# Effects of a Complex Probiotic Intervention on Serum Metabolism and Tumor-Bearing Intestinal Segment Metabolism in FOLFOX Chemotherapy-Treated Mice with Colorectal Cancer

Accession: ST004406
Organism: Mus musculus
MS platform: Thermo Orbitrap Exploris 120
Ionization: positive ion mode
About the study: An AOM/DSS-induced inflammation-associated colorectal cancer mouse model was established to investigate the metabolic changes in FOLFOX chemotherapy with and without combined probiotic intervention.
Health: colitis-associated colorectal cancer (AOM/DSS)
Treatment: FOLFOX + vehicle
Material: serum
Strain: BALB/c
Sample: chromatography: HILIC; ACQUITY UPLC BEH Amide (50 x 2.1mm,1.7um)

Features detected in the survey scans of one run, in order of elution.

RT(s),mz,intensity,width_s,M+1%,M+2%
19,862.629,8.9e5,3,-,-
19,840.640,8.4e5,3,-,-
19,202.652,6.2e5,2,-,-
19,85.955,4.6e5,3,-,-
19,748.528,2.2e6,3,50,-
19,872.557,2.1e6,5,-,-
19,776.560,2.0e6,4,73,-
19,768.552,1.7e6,4,68,-
19,724.527,1.7e6,3,-,-
19,778.574,1.2e6,3,-,-
19,81.619,1.1e6,3,-,-
19,754.572,9.1e5,3,-,-
19,764.523,8.2e5,7,-,-
19,765.526,7.7e5,3,-,-
19,850.564,7.4e5,5,-,-
20,798.539,3.1e6,6,41,-
20,87.624,3.0e6,4,-,-
20,752.559,3.0e6,4,39,-
20,304.300,2.8e6,2,-,-
20,848.557,2.5e6,5,-,-
20,803.603,2.5e6,5,46,-
20,87.736,1.8e6,3,-,-
20,833.650,1.5e6,3,-,-
20,89.738,1.1e6,3,-,-
20,794.565,8.6e5,3,-,-
20,90.055,8.4e5,2,-,-
20,831.637,5.5e5,3,-,-
20,89.514,4.5e5,3,-,-
21,78.175,2.5e6,4,-,-
21,757.622,2.1e6,3,-,-
21,727.575,1.5e6,3,-,-
21,432.238,1.4e6,3,-,-
21,799.670,1.4e6,3,-,-
21,460.269,1.3e6,3,-,-
21,780.591,1.3e6,3,-,-
21,755.608,1.1e6,3,-,-
21,78.287,9.8e5,3,-,-
21,725.560,9.4e5,5,-,-
21,784.636,8.9e5,2,-,-
21,416.215,8.5e5,3,-,-
21,781.626,8.0e5,3,-,-
21,90.410,6.5e5,3,-,-
21,78.399,5.7e5,3,-,-
21,924.800,4.8e5,3,-,-
21,920.770,4.4e5,3,-,-
21,743.543,3.4e5,7,-,-
21,252.189,3.1e5,3,-,-
21,491.457,3.0e5,3,-,-
21,675.544,2.3e5,3,-,-
21,259.151,1.2e6,3,-,-
21,628.195,5.5e5,5,63,-
21,898.785,5.2e5,3,-,-
21,900.801,5.0e5,3,-,-
21,874.785,4.6e5,3,-,-
21,317.193,3.3e5,3,-,-
21,186.149,3.0e5,3,-,-
21,652.411,2.6e5,8,-,-
21,778.231,2.3e5,3,-,-
21,144.982,1.8e5,3,-,-
22,295.212,1.6e6,6,20,-
22,193.143,7.3e5,4,-,-
22,435.395,6.6e5,3,-,-
22,228.196,6.0e5,5,-,-
22,446.400,5.6e5,5,-,-
22,703.214,3.8e5,3,64,-
22,352.321,3.3e5,4,-,-
22,371.101,2.8e5,3,-,-
23,172.133,2.0e6,4,-,-
23,356.264,8.1e5,3,-,-
23,702.213,5.1e5,5,-,-
23,339.238,4.7e5,3,-,-
23,217.180,4.5e5,3,-,-
23,776.233,3.5e5,7,-,-
23,225.076,3.4e5,5,-,-
23,554.176,2.9e5,3,-,-
23,438.378,2.3e5,4,-,-
23,337.093,2.3e5,3,-,-
23,111.092,1.6e5,3,-,-
23,137.071,2.4e6,3,-,-
23,466.353,2.2e6,3,-,-
23,86.096,1.5e6,3,-,-
23,298.222,1.5e6,3,-,-
23,171.092,1.5e6,3,-,-
23,174.079,1.4e6,3,-,-
23,381.311,1.4e6,3,-,-
23,429.373,1.2e6,11,36,-
23,114.066,1.1e6,4,-,-
23,99.092,8.2e5,13,-,-
23,90.091,7.6e5,12,-,-
23,148.039,7.1e5,3,-,-
23,570.458,6.0e5,6,-,-
23,147.055,5.6e5,5,-,-
23,99.055,5.6e5,6,-,-
23,614.484,4.9e5,5,-,-
23,132.102,4.4e5,9,-,-
23,158.118,4.4e5,5,-,-
23,526.431,4.4e5,5,-,-
23,316.144,4.3e5,3,-,-
23,338.342,4.3e5,3,-,-
23,359.269,4.0e5,3,-,-
